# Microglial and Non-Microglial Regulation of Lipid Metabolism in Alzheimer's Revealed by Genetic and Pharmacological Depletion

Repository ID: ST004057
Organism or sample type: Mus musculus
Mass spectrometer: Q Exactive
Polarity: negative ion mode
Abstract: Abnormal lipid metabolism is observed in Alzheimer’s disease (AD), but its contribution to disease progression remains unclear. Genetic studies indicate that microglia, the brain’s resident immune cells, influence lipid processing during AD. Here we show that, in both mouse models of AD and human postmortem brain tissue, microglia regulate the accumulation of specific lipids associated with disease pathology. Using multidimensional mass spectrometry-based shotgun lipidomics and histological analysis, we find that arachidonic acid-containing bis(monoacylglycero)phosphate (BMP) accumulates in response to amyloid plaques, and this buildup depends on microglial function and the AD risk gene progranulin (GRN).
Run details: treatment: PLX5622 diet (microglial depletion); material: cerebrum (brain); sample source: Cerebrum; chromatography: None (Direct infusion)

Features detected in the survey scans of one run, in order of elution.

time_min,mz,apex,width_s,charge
3.31,631.505,1.5e4,7,-
3.31,675.939,1.4e4,4,-
3.31,828.510,1.3e4,12,-
3.31,649.277,1.3e4,14,-
3.31,575.442,1.3e4,8,-
3.31,819.488,1.2e4,5,-
3.31,582.276,1.2e4,8,-
3.32,798.482,2.1e4,7,-
3.32,826.455,2.0e4,18,-
3.32,827.517,2.0e4,9,-
3.32,823.579,2.0e4,19,-
3.32,696.353,1.7e4,9,-
3.32,868.560,1.5e4,6,-
3.32,651.386,1.3e4,19,-
3.32,837.945,1.3e4,4,-
3.32,898.209,1.3e4,9,-
3.32,972.769,1.2e4,9,-
3.32,740.170,1.1e4,8,-
3.32,818.951,1.1e4,11,-
3.32,960.788,1.0e4,9,-
3.32,554.968,9.1e3,9,-
3.32,597.427,8.9e3,5,-
3.32,660.446,8.5e3,4,-
3.32,635.338,7.7e3,5,-
3.32,771.953,6.8e3,6,-
3.33,683.468,1.6e4,8,-
3.33,692.529,1.4e4,23,-
3.33,558.331,1.2e4,8,-
3.33,855.462,1.1e4,9,-
3.33,565.115,6.7e3,4,-
3.34,570.963,1.6e4,3,-
3.36,807.548,2.0e4,5,-
3.36,874.605,1.7e4,5,-
3.36,795.515,1.7e4,7,-
3.36,758.495,1.6e4,9,-
3.36,781.531,1.5e4,9,-
3.36,664.425,1.4e4,14,-
3.36,657.532,1.3e4,8,-
3.36,693.522,1.1e4,4,-
3.36,598.495,1.1e4,3,-
3.36,975.918,1.1e4,3,-
3.37,842.544,1.9e4,9,-
3.37,845.644,1.4e4,8,-
3.37,741.166,1.4e4,8,-
3.37,913.577,1.3e4,12,-
3.37,895.439,1.2e4,4,-
3.38,568.967,2.2e4,9,-
3.40,728.557,2.0e4,4,-
3.40,700.498,1.6e4,4,-
3.40,812.578,1.5e4,7,-
3.40,861.592,1.5e4,16,-
3.40,822.524,1.4e4,5,-
3.40,580.961,1.3e4,5,-
3.40,768.543,1.3e4,2,-
3.40,644.957,1.3e4,5,-
3.40,754.955,1.1e4,8,-
3.41,632.328,2.0e4,4,-
3.41,821.544,1.9e4,7,-
3.41,567.272,1.9e4,8,-
3.41,880.568,1.9e4,4,-
3.41,787.566,1.8e4,3,-
3.41,846.526,1.8e4,4,-
3.41,770.425,1.6e4,6,-
3.41,907.531,1.5e4,10,-
3.41,625.942,1.4e4,9,-
3.41,775.933,1.4e4,20,-
3.41,875.926,1.2e4,8,-
3.41,929.755,1.2e4,9,-
3.41,977.930,1.1e4,6,-
3.41,785.488,1.1e4,4,-
3.41,877.938,1.0e4,10,-
3.45,780.528,2.0e4,3,-
3.45,923.452,1.3e4,16,-
3.45,575.442,1.0e4,15,-
3.45,834.618,1.8e4,7,-
3.45,842.525,1.4e4,6,-
3.45,919.327,1.1e4,3,-
3.45,845.644,1.0e4,6,-
3.45,641.294,9.9e3,4,-
3.45,740.171,9.5e3,16,-
3.45,761.949,7.8e3,3,-
3.45,640.946,7.5e3,3,-
3.45,585.236,7.3e3,3,-
3.47,697.357,8.9e3,4,-
3.47,660.279,8.3e3,4,-
3.48,752.397,1.5e4,14,-
3.48,868.560,1.4e4,11,-
3.49,784.503,1.2e4,14,-
3.49,766.568,1.2e4,6,-
3.49,874.605,9.9e3,5,-
3.50,980.517,9.7e3,5,-
3.50,567.434,8.1e3,3,-
3.50,902.835,7.5e3,4,-
3.51,852.573,1.6e4,7,-
3.51,709.941,1.5e4,10,-
3.51,728.375,1.5e4,7,-
3.51,855.499,1.4e4,10,-
3.51,712.483,1.1e4,7,-
3.51,724.945,8.4e3,5,-
3.51,866.855,8.0e3,3,-
3.51,651.385,1.4e4,16,-
3.51,566.440,1.4e4,12,-
3.51,584.962,1.1e4,5,-
3.51,556.315,9.6e3,17,-
3.54,893.535,1.1e4,17,-
3.54,911.558,1.1e4,13,-
3.55,784.949,9.6e3,4,-
3.55,767.428,9.5e3,6,-
3.57,842.526,2.1e4,3,-
3.57,769.390,2.0e4,10,1
3.57,820.560,1.9e4,10,-
3.57,725.451,1.6e4,23,-
3.57,661.544,1.4e4,27,-
3.57,741.166,1.2e4,19,-
3.57,657.532,1.1e4,19,-
3.57,581.431,1.1e4,19,-
3.57,819.531,1.0e4,21,-
3.57,754.938,9.2e3,8,-
3.57,762.518,9.1e3,4,-
3.57,770.425,8.8e3,8,-
3.57,980.517,7.9e3,3,-
3.58,863.431,2.1e4,5,-
3.58,855.462,1.4e4,5,-
3.58,766.434,1.2e4,8,-
3.58,798.442,1.2e4,14,-
3.58,929.756,1.1e4,4,-
3.58,649.277,1.0e4,19,-
3.58,660.279,1.0e4,5,-
3.58,623.526,9.7e3,11,-
3.58,744.380,8.6e3,5,-
3.59,844.641,2.0e4,12,-
3.59,667.346,2.0e4,14,-
3.59,949.504,1.9e4,10,1
3.59,959.784,1.9e4,13,-
3.59,792.356,1.9e4,12,-
3.59,860.635,1.7e4,15,-
3.59,714.369,1.7e4,27,-
3.59,582.276,1.6e4,8,-
3.59,763.349,1.6e4,14,-
3.59,828.509,1.5e4,7,-
3.59,683.468,1.4e4,8,-
3.59,869.514,1.4e4,10,-
3.59,558.330,1.3e4,13,-
3.59,603.474,1.3e4,13,-
3.59,839.504,1.3e4,8,-
3.59,944.802,1.2e4,16,-
3.59,943.416,1.2e4,9,-
3.59,766.567,1.1e4,7,-
3.59,566.236,1.1e4,11,-
3.59,919.327,1.1e4,11,-
3.59,682.358,1.1e4,24,-
3.59,824.573,1.0e4,12,-
3.59,863.608,1.0e4,18,-
3.59,743.540,1.0e4,14,-
3.59,989.775,1.0e4,7,-
3.59,668.305,9.6e3,23,-
3.59,631.505,9.5e3,12,-
3.59,795.231,9.0e3,9,-
3.59,601.514,8.6e3,6,-
3.59,768.543,7.9e3,3,-
3.61,634.959,1.1e4,15,-
3.61,552.973,1.0e4,6,-
3.62,861.592,8.2e3,4,-
3.63,675.939,2.1e4,4,-
3.63,808.568,2.0e4,4,-
3.63,798.534,1.7e4,3,-
3.63,822.525,1.6e4,5,-
3.63,713.491,1.4e4,9,-
3.63,842.504,1.2e4,6,-
3.63,826.548,1.1e4,12,-
3.64,725.993,1.7e4,10,2
3.64,790.937,1.5e4,5,-
3.64,784.483,1.3e4,6,-
3.64,806.528,1.3e4,8,-
3.64,842.588,1.2e4,8,-
3.64,693.618,9.4e3,3,-
3.65,766.513,1.7e4,10,-
3.65,979.514,1.7e4,13,-
3.65,771.529,1.5e4,15,-
3.65,894.444,1.3e4,21,-
3.65,864.435,1.3e4,7,-
3.65,767.427,8.1e3,6,-
3.65,724.367,1.7e4,15,-
3.65,674.555,1.3e4,8,-
3.65,660.279,1.2e4,4,-
3.65,972.769,1.1e4,16,-
3.65,835.623,1.1e4,5,-
3.65,570.304,1.0e4,20,-
3.65,866.544,9.3e3,10,-
3.65,779.575,6.8e3,3,-
3.66,788.522,1.8e4,11,-
3.66,693.523,1.1e4,10,-
3.66,800.497,8.8e3,8,-
3.68,780.528,9.6e3,6,-
3.70,854.932,7.1e3,4,-
3.71,723.476,2.1e4,4,-
3.71,772.483,1.9e4,3,-
3.71,567.272,1.7e4,2,-
3.71,564.341,1.6e4,3,-
3.71,713.993,1.4e4,3,-
3.71,855.498,8.8e3,4,-
3.71,560.452,8.4e3,10,-
3.72,580.961,1.0e4,4,-
3.72,838.538,1.0e4,6,-
3.72,807.534,7.6e3,3,-
3.72,631.505,7.0e3,6,-
3.72,575.946,6.4e3,7,-
3.72,846.524,1.3e4,3,-
3.72,913.577,7.4e3,3,-
3.76,552.973,1.1e4,9,-
3.76,654.962,8.8e3,5,-
3.76,798.441,8.2e3,8,-
3.76,567.434,6.2e3,2,-
3.76,784.503,6.0e3,4,-
3.77,766.434,1.0e4,8,-
3.77,598.494,9.4e3,3,-
3.77,972.769,9.4e3,9,-
3.77,565.218,6.8e3,5,-
3.77,666.274,6.8e3,6,-
3.77,566.236,6.5e3,2,-
3.77,767.428,6.4e3,4,-
3.79,696.336,6.5e3,6,-
3.79,686.952,5.6e3,5,-
3.79,684.539,2.1e4,8,-
3.79,727.001,1.9e4,8,-
3.79,567.272,1.9e4,8,-
3.79,842.503,1.0e4,7,-
3.79,771.953,8.8e3,3,-
3.79,754.572,7.4e3,7,-
3.80,660.279,1.0e4,6,-
3.80,657.532,8.8e3,3,-
3.82,773.490,2.0e4,7,2
3.82,758.531,2.0e4,4,-
3.82,808.568,1.9e4,5,-
3.82,834.485,1.8e4,7,-
3.82,750.480,1.8e4,8,-
3.82,678.402,1.8e4,7,-
3.82,580.961,1.6e4,3,-
3.82,774.527,1.4e4,3,-
3.82,887.608,1.4e4,5,-
3.82,826.548,1.3e4,6,-
3.82,713.993,1.2e4,6,-
3.82,852.572,1.2e4,6,-
3.82,780.528,1.1e4,5,-
3.82,828.456,1.1e4,7,-
3.82,795.516,1.0e4,14,-
3.82,911.559,8.4e3,4,-
3.83,825.929,1.1e4,13,-
3.83,862.651,1.0e4,18,-
3.83,631.505,9.1e3,4,-
3.83,828.510,8.9e3,10,-
3.83,895.439,6.6e3,4,-
3.84,864.434,7.2e3,7,-
3.84,866.543,6.1e3,4,-
3.85,944.802,8.9e3,10,-
3.85,960.787,7.2e3,7,-
3.86,821.514,2.2e4,7,-
3.86,723.476,2.0e4,6,-
3.86,784.985,1.9e4,6,-
3.86,557.308,1.7e4,7,-
3.86,768.543,1.2e4,4,-
3.86,877.938,1.1e4,5,-
3.86,846.525,9.3e3,8,-
3.86,752.397,7.5e3,10,-
3.88,813.547,1.9e4,8,-
3.88,861.546,1.9e4,5,-
3.88,723.978,1.7e4,14,-
3.88,734.970,1.6e4,7,-
3.88,841.499,1.3e4,8,-
3.88,770.504,1.1e4,7,-
3.88,712.986,1.1e4,4,-
3.88,807.549,7.8e3,3,-
3.92,751.503,8.3e3,2,-
3.92,950.970,6.3e3,4,-
3.92,852.953,5.1e3,5,-
3.93,629.372,1.4e4,3,-
3.93,724.945,9.3e3,4,-
3.93,984.934,8.6e3,3,-
3.93,956.920,7.4e3,5,-
3.93,590.969,6.7e3,3,-
3.94,735.978,1.6e4,3,-
3.94,675.939,1.1e4,6,-
3.94,566.236,8.5e3,4,-
3.94,929.755,8.1e3,5,-
3.94,668.304,7.5e3,4,-
3.94,764.343,6.5e3,4,-
3.95,727.947,7.0e3,5,-
3.95,601.514,5.6e3,6,-
3.96,835.586,6.3e3,4,-
